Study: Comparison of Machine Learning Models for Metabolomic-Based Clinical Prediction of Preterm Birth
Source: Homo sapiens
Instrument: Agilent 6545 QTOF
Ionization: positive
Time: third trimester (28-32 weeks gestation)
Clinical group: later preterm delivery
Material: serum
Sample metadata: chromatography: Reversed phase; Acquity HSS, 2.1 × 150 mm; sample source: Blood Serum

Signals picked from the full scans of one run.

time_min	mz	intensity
0.67	70.991	4.9e2
0.74	157.083	1.2e3
0.74	82.014	5.9e2
0.75	91.014	2.5e3
0.75	74.032	6.3e2
0.76	126.999	1.8e3
0.76	168.025	1.2e3
0.76	74.531	6.9e2
0.76	161.029	4.8e2
0.76	68.982	1.1e3
0.76	66.018	9.3e2
0.77	133.097	1.2e3
0.77	116.070	1.0e3
0.77	309.164	5.8e2
0.77	146.165	5.7e2
0.77	130.086	2.4e3
0.78	64.016	5.5e2
0.79	156.077	2.0e3
0.79	169.094	1.4e3
0.79	310.186	6.9e2
0.79	170.092	1.6e3
0.79	272.944	1.2e3
0.79	204.957	8.7e2
0.79	243.941	8.0e2
0.79	340.930	6.5e2
0.79	288.921	6.3e2
0.79	220.934	6.3e2
0.79	408.918	5.4e2
0.80	156.042	5.4e2
0.80	212.040	5.4e2
0.81	177.060	6.8e2
0.81	205.154	6.4e2
0.81	287.069	6.3e2
0.81	327.050	1.5e3
0.81	395.036	4.5e2
0.82	200.040	6.3e2
0.82	608.873	5.8e2
0.82	259.063	6.5e2
0.82	744.845	5.6e2
0.83	974.810	2.6e3
